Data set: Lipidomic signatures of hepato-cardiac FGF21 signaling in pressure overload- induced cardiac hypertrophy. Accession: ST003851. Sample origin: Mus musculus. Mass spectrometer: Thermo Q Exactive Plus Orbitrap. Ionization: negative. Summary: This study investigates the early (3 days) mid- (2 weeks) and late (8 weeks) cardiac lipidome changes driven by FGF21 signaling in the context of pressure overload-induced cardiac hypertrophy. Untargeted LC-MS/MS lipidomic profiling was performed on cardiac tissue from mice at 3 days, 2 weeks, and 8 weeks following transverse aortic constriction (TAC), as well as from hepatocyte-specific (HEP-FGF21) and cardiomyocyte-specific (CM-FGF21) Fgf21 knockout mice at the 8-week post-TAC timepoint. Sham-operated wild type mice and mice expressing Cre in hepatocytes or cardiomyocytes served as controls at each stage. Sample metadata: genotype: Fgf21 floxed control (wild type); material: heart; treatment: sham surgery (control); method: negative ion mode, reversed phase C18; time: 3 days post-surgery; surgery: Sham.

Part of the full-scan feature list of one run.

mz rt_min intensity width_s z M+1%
836.5455 7.76 1.3e5 5 - -
367.0205 7.76 6.7e4 7 - -
523.0233 7.76 6.4e4 19 - -
651.0486 7.76 6.4e4 24 - -
445.0322 7.77 9.1e4 61 - -
856.5997 7.77 8.7e4 8 - -
707.0534 7.77 7.2e4 5 - -
295.0014 7.77 7.1e4 21 - -
567.0286 7.77 6.8e4 37 - -
890.4654 7.79 1.7e5 8 1 52
948.4714 7.79 7.7e4 6 - -
669.0402 7.79 7.3e4 11 - -
499.0040 7.79 6.8e4 9 - -
397.0117 7.79 6.4e4 28 - -
760.5296 7.80 1.2e5 5 - -
875.4654 7.80 1.2e5 6 - -
212.9974 7.80 1.1e5 8 - -
799.5501 7.80 9.2e4 13 - -
568.4954 7.80 8.3e4 7 - -
435.0278 7.80 8.2e4 62 - -
736.5522 7.80 7.7e4 15 - -
888.4505 7.81 7.6e4 7 - -
649.0331 7.81 7.4e4 7 - -
791.5649 7.82 2.5e5 18 1 25
751.5289 7.82 9.8e4 11 - -
453.0188 7.82 7.8e4 18 - -
325.1850 7.83 1.7e5 46 - -
547.0215 7.83 1.2e5 5 - -
815.5047 7.83 1.1e5 14 - -
403.0219 7.83 1.0e5 43 - -
793.5492 7.83 8.8e4 6 - -
894.4074 7.83 8.1e4 9 - -
597.0192 7.83 7.5e4 36 - -
505.0328 7.83 6.9e4 10 - -
623.0347 7.85 7.4e4 9 - -
202.9965 7.85 6.3e4 9 - -
747.1840 7.86 1.2e5 7 - -
171.0188 7.86 1.0e5 11 - -
745.8503 7.86 9.2e4 5 - -
906.5514 7.86 9.1e4 5 - -
890.4049 7.88 1.4e5 10 1 82
495.0289 7.88 9.8e4 31 - -
531.0108 7.88 9.2e4 13 - -
267.0096 7.88 8.6e4 24 - -
557.0257 7.88 7.4e4 42 - -
637.0505 7.88 6.7e4 10 - -
183.0065 7.88 6.6e4 12 - -
429.0197 7.88 6.3e4 7 - -
160.9726 7.89 1.9e5 86 - -
892.4057 7.89 1.8e5 9 1 47
889.4055 7.89 1.2e5 12 - -
259.9008 7.89 1.1e5 9 - -
285.0006 7.89 1.0e5 6 - -
811.5339 7.89 9.0e4 9 - -
553.0505 7.89 6.9e4 15 - -
722.5137 7.89 6.4e4 5 - -
814.5015 7.90 2.6e5 11 - -
745.8429 7.90 8.6e4 5 1 57
187.9408 7.90 8.0e4 13 - -
231.9313 7.91 1.7e5 27 - -
619.0426 7.91 7.5e4 9 - -
541.0146 7.91 6.5e4 8 - -
781.5035 7.92 1.1e5 6 - -
904.6081 7.92 9.0e4 13 - -
415.0029 7.92 8.0e4 11 - -
363.0093 7.93 8.3e4 8 - -
541.0507 7.93 7.9e4 12 - -
317.0064 7.93 6.9e4 4 - -
839.5916 7.94 1.1e5 12 - -
445.0124 7.94 8.9e4 6 - -
427.0214 7.94 8.1e4 9 - -
733.0526 7.94 6.6e4 19 - -
435.0081 7.94 6.4e4 12 - -
651.0484 7.94 6.4e4 6 - -
924.4722 7.96 1.9e5 14 1 78
627.0293 7.96 7.7e4 56 - -
605.0267 7.96 7.2e4 30 - -
579.0286 7.96 7.1e4 7 - -
489.0385 7.96 6.6e4 5 - -
1488.0449 7.97 1.1e5 6 - -
367.0044 7.97 9.9e4 15 - -
157.8997 7.97 8.5e4 22 - -
593.0440 7.97 8.1e4 4 - -
443.0163 7.97 7.4e4 12 - -
623.0543 7.97 7.2e4 54 - -
537.0391 7.97 6.8e4 19 - -
253.0104 7.97 6.7e4 7 - -
267.0099 7.98 9.1e4 16 - -
926.4554 7.98 9.0e4 8 - -
152.9956 7.98 7.6e4 11 - -
194.9877 7.98 6.5e4 7 - -
587.0355 7.98 6.4e4 46 - -
449.0238 7.99 9.5e4 45 - -
455.0145 7.99 9.2e4 5 - -
543.0287 7.99 7.4e4 38 - -
599.0352 7.99 6.9e4 35 - -
637.0330 7.99 6.7e4 12 - -
573.0205 8.00 7.5e4 6 - -
925.4535 8.01 1.3e5 7 - -
527.0351 8.01 8.8e4 73 - -
331.0231 8.01 8.3e4 8 - -
334.9975 8.01 7.3e4 24 - -
483.0455 8.01 6.9e4 13 - -
164.8943 8.01 6.9e4 23 - -
235.0031 8.02 7.5e4 21 - -
295.0015 8.02 6.8e4 36 - -
216.9924 8.02 6.8e4 6 - -
453.0189 8.04 9.0e4 36 - -
395.0156 8.04 7.7e4 12 - -
808.5513 8.04 7.7e4 5 - -
889.4538 8.04 7.4e4 10 - -
331.0030 8.04 6.3e4 6 - -
242.1760 8.05 8.2e4 7 - -
277.0108 8.05 7.4e4 10 - -
633.0378 8.05 6.5e4 10 - -
617.0259 8.06 7.2e4 16 - -
363.0295 8.06 6.4e4 10 - -
249.0190 8.06 6.2e4 3 - -
297.1534 8.07 7.0e4 4 - -
581.0444 8.07 6.8e4 13 - -
729.0570 8.07 6.4e4 8 - -
918.4209 8.08 1.7e5 10 - -
915.4217 8.08 8.9e4 8 - -
916.4210 8.08 8.6e4 8 1 70
545.0260 8.08 8.6e4 39 - -
171.0189 8.08 7.1e4 16 - -
317.0064 8.08 7.0e4 25 - -
902.4657 8.08 6.4e4 12 - -
521.0446 8.08 6.3e4 11 - -
230.9876 8.09 9.5e4 9 - -
591.0479 8.09 8.3e4 40 - -
525.0194 8.09 7.6e4 7 - -
891.4295 8.09 7.5e4 7 1 59
597.0387 8.09 6.7e4 23 - -
683.0552 8.09 6.6e4 9 - -
619.0418 8.09 6.5e4 16 - -
212.9973 8.10 9.2e4 8 - -
187.0966 8.10 8.4e4 27 - -
555.0294 8.10 8.4e4 15 - -
313.0123 8.10 6.5e4 17 - -
840.5173 8.12 2.0e5 13 1 57
198.8636 8.12 1.5e5 24 - -
381.0199 8.12 9.7e4 15 - -
734.5144 8.12 8.7e4 11 - -
449.0071 8.12 7.3e4 32 - -
762.5665 8.12 7.1e4 26 - -
493.0132 8.12 6.3e4 18 - -
816.5569 8.13 7.8e4 9 - -
509.0447 8.13 7.0e4 17 - -
547.0586 8.13 6.6e4 28 - -
659.0364 8.13 6.5e4 39 - -
293.1764 8.15 9.8e4 122 - -
613.0141 8.15 6.8e4 5 - -
557.0258 8.15 6.5e4 22 - -
567.0286 8.15 6.3e4 32 - -
685.0515 8.15 6.3e4 24 - -
577.0323 8.16 7.3e4 25 - -
911.4307 8.17 1.1e5 9 - -
259.9011 8.17 1.1e5 25 - -
220.8868 8.17 9.8e4 7 - -
265.0107 8.17 9.3e4 27 - -
537.0182 8.17 8.1e4 33 - -
609.0389 8.17 7.8e4 23 - -
864.6048 8.17 7.4e4 7 - -
603.0479 8.17 6.8e4 42 - -
161.9124 8.17 6.5e4 7 - -
208.9837 8.17 6.5e4 29 - -
1070.3879 8.17 6.5e4 7 - -
335.0143 8.18 6.7e4 30 - -
867.5964 8.19 2.6e5 12 1 35
152.9957 8.19 9.4e4 7 - -
223.0195 8.19 6.4e4 25 - -
503.0161 8.19 6.4e4 35 - -
339.2005 8.20 1.0e5 60 - -
289.0119 8.20 1.0e5 48 - -
212.9973 8.20 9.9e4 9 - -
202.8564 8.20 9.1e4 27 - -
230.9882 8.21 9.9e4 10 - -
303.0076 8.21 7.7e4 42 - -
190.9928 8.21 7.2e4 36 - -
243.9531 8.21 7.0e4 10 - -
447.0088 8.21 6.4e4 8 - -
1207.7705 8.23 2.6e5 10 1 69
321.0183 8.23 9.1e4 33 - -
327.0080 8.23 6.5e4 6 - -
814.5891 8.24 1.5e5 15 - -
287.9040 8.24 9.3e4 12 - -
481.0302 8.24 7.3e4 37 - -
445.0124 8.24 6.4e4 27 - -
212.9102 8.25 2.7e5 15 - -
826.5624 8.25 1.4e5 22 - -
864.4505 8.25 1.4e5 14 1 55
875.5669 8.25 1.2e5 13 1 67
849.4588 8.25 8.7e4 7 - -
268.9859 8.25 6.8e4 35 - -
331.0031 8.25 6.4e4 10 - -
913.4546 8.26 2.0e5 13 1 60
287.0128 8.26 7.2e4 28 - -
238.9946 8.26 7.1e4 23 - -
359.0146 8.26 6.3e4 20 - -
897.4604 8.27 1.6e5 10 1 63
752.5254 8.27 1.2e5 11 1 44
245.0044 8.27 9.0e4 22 - -
187.1061 8.27 7.7e4 22 - -
399.0107 8.27 6.6e4 26 - -
912.4560 8.27 6.4e4 9 - -
152.9958 8.28 8.6e4 8 - -
194.9879 8.28 8.5e4 22 - -
227.0130 8.30 6.8e4 16 - -
559.0219 8.30 6.4e4 28 - -
215.8454 8.31 2.2e5 11 - -
199.8503 8.31 1.5e5 11 - -
301.9560 8.31 1.1e5 10 - -
353.0249 8.31 8.6e4 31 - -
365.0051 8.31 7.4e4 19 - -
308.9983 8.32 8.3e4 38 - -
320.9984 8.32 6.6e4 25 - -
467.0145 8.32 6.5e4 23 - -
240.9906 8.33 7.8e4 82 - -
332.8274 8.33 7.0e4 8 - -
531.0273 8.33 6.3e4 39 - -
342.8559 8.34 2.7e5 12 - -
262.9953 8.34 8.3e4 30 - -
212.9973 8.36 9.8e4 8 - -
276.9917 8.36 8.6e4 18 - -
801.5498 8.36 8.5e4 15 - -
230.9882 8.36 8.1e4 12 - -
767.5462 8.37 1.4e5 9 - -
193.0861 8.37 6.9e4 28 - -
347.0142 8.37 6.5e4 34 - -
551.0339 8.38 8.1e4 36 - -
343.8536 8.38 6.7e4 14 - -
264.9911 8.38 6.4e4 21 - -
341.8581 8.40 1.5e5 13 - -
913.5828 8.41 1.8e5 8 1 47
369.0362 8.41 9.5e4 74 - -
505.0121 8.41 8.9e4 54 - -
277.0109 8.41 6.9e4 19 - -
185.0022 8.41 6.6e4 28 - -
236.9954 8.41 6.2e4 66 - -
851.6023 8.41 6.2e4 4 - -
340.8601 8.43 1.1e5 9 - -
391.0026 8.43 8.5e4 80 - -
194.9234 8.43 7.2e4 35 - -
573.0376 8.43 6.4e4 23 - -
887.5664 8.44 1.7e5 9 1 58
842.5919 8.44 1.5e5 9 1 48
365.0248 8.44 1.0e5 20 - -
575.0530 8.44 7.2e4 27 - -
657.0569 8.44 7.1e4 33 - -
207.0045 8.44 6.4e4 30 - -
315.0278 8.44 6.4e4 3 - -
397.0112 8.44 6.2e4 17 - -
160.8915 8.45 1.6e5 46 - -
387.0270 8.45 1.3e5 28 - -
197.0023 8.45 1.0e5 21 - -
413.0061 8.45 8.3e4 27 - -
509.0246 8.45 7.7e4 38 - -
279.0066 8.45 7.2e4 33 - -
182.9864 8.45 7.1e4 21 - -
307.0025 8.45 6.7e4 21 - -
333.0187 8.46 1.1e5 24 - -
179.0115 8.46 7.8e4 12 - -
397.0312 8.46 7.7e4 32 - -
615.0467 8.46 6.8e4 34 - -
358.9956 8.46 6.3e4 20 - -
946.5807 8.47 1.8e5 20 - -
152.9956 8.47 1.4e5 13 - -
363.0096 8.47 8.6e4 31 - -
353.0051 8.47 8.1e4 22 - -
563.0338 8.47 7.5e4 26 - -
199.0016 8.47 7.2e4 16 - -
344.9985 8.47 7.0e4 4 - -
637.0501 8.47 6.8e4 5 - -
533.0064 8.47 6.7e4 29 - -
571.0413 8.47 6.5e4 31 - -
581.0247 8.47 6.4e4 23 - -
227.0131 8.47 6.3e4 7 - -
411.0105 8.47 6.2e4 16 - -
162.8922 8.48 2.1e5 43 - -
864.6136 8.48 1.7e5 7 1 51
164.8943 8.48 9.4e4 27 - -
162.9977 8.48 8.5e4 28 - -
206.9417 8.48 7.9e4 39 - -
284.9972 8.48 7.4e4 36 - -
190.8874 8.48 7.3e4 58 - -
679.0589 8.48 7.2e4 25 - -
195.0066 8.48 7.0e4 28 - -
473.0054 8.48 6.8e4 28 - -
623.0541 8.48 6.5e4 14 - -
515.0153 8.49 9.2e4 81 - -
485.0251 8.49 8.1e4 81 - -
201.9400 8.50 1.2e5 22 - -
301.0120 8.50 1.1e5 47 - -
158.8918 8.50 8.3e4 18 - -
525.0375 8.50 8.3e4 4 - -
675.0472 8.50 8.2e4 51 - -
483.0460 8.50 8.1e4 21 - -
263.0150 8.50 7.8e4 5 - -
274.9960 8.50 7.3e4 87 - -
200.9392 8.50 6.9e4 21 - -
776.5513 8.51 1.8e5 11 - -
672.4988 8.51 1.2e5 12 - -
449.0428 8.51 8.3e4 6 - -
467.0342 8.51 8.1e4 39 - -
180.9724 8.52 1.7e5 11 - -
206.9719 8.52 1.6e5 14 - -
178.9767 8.52 1.5e5 12 - -
159.8926 8.52 1.5e5 44 - -
202.9388 8.52 1.4e5 15 - -
1029.5260 8.52 1.1e5 10 - -
601.0309 8.52 1.0e5 44 - -
297.0169 8.52 9.0e4 11 - -
947.5826 8.52 8.8e4 26 - -
595.0228 8.52 8.7e4 10 - -
331.0029 8.52 8.4e4 9 - -
621.0382 8.52 7.9e4 5 - -
192.8895 8.52 7.9e4 5 - -
515.0519 8.52 7.6e4 22 - -
507.0285 8.52 7.2e4 30 - -
461.0438 8.52 6.8e4 35 - -
625.0501 8.52 6.5e4 21 - -
203.9402 8.53 8.3e4 20 - -
293.0059 8.53 8.3e4 13 - -
589.0320 8.53 7.2e4 74 - -
249.0156 8.53 7.0e4 15 - -
871.4461 8.54 2.6e5 12 - -
822.4399 8.54 2.4e5 12 - -
870.4479 8.54 2.2e5 8 - -
188.8866 8.54 8.4e4 10 - -
541.0310 8.54 8.3e4 10 - -
298.9964 8.54 7.2e4 23 - -
379.0209 8.54 6.5e4 25 - -
895.5825 8.55 1.7e5 11 - -
862.5623 8.55 1.5e5 10 - -
204.9396 8.55 1.4e5 15 - -
430.9964 8.55 1.1e5 5 - -
161.8928 8.55 1.0e5 23 - -
543.0465 8.55 9.7e4 13 - -
479.0340 8.55 9.3e4 4 - -
367.0207 8.55 7.6e4 73 - -
423.0082 8.57 1.2e5 18 - -
816.5559 8.57 1.0e5 10 - -
403.0218 8.57 8.4e4 21 - -
332.9984 8.57 6.3e4 4 - -
872.4468 8.58 1.1e5 6 - -
445.0121 8.58 9.4e4 38 - -
171.9457 8.58 7.3e4 10 - -
535.0222 8.58 7.0e4 44 - -
825.0757 8.58 6.8e4 9 - -
465.0547 8.58 6.5e4 16 - -
1026.5238 8.59 2.4e5 9 - -
823.4424 8.59 1.2e5 13 - -
427.0216 8.59 8.9e4 42 - -
499.0408 8.59 7.7e4 42 - -
623.0539 8.59 7.0e4 23 - -
547.0214 8.60 9.6e4 5 - -
581.0244 8.60 7.4e4 42 - -
483.0456 8.60 6.3e4 3 - -
198.9409 8.61 9.9e4 22 - -
230.9880 8.61 8.8e4 11 - -
263.0150 8.61 6.4e4 5 - -
932.5436 8.62 1.0e5 13 - -
994.5752 8.62 8.0e4 7 - -
171.0189 8.62 7.2e4 24 - -
513.0364 8.62 6.4e4 11 - -
619.0214 8.62 6.3e4 5 - -
643.0410 8.64 9.9e4 23 - -
539.0158 8.64 7.5e4 10 - -
565.0122 8.64 6.3e4 41 - -
896.4605 8.65 1.7e5 14 - -
152.9956 8.65 1.2e5 6 - -
820.5780 8.65 9.9e4 3 - -
593.0439 8.65 9.5e4 76 - -
489.0381 8.65 6.9e4 28 - -
649.0324 8.65 6.8e4 22 - -
220.9838 8.65 6.8e4 35 - -
156.8936 8.66 1.2e5 44 - -
451.0393 8.66 1.1e5 37 - -
173.0020 8.66 8.9e4 34 - -
515.0517 8.66 8.7e4 37 - -
689.0632 8.66 8.6e4 22 - -
1029.5258 8.66 8.2e4 13 - -
215.0131 8.66 7.8e4 70 - -
381.0199 8.66 7.6e4 6 - -
471.0088 8.66 7.2e4 31 - -
527.0348 8.66 7.1e4 20 - -
475.0219 8.66 7.0e4 15 - -
443.0160 8.66 6.9e4 10 - -
715.5669 8.66 6.4e4 5 - -
898.4614 8.68 2.1e5 12 1 38
587.0157 8.68 8.8e4 12 - -
190.9928 8.68 7.2e4 8 - -
271.0212 8.68 6.9e4 30 - -
266.9900 8.68 6.9e4 10 - -
425.0258 8.68 6.3e4 7 - -
267.0065 8.69 1.0e5 11 - -
331.0030 8.69 8.9e4 7 - -
621.0382 8.69 6.8e4 32 - -
509.0442 8.69 6.3e4 7 - -
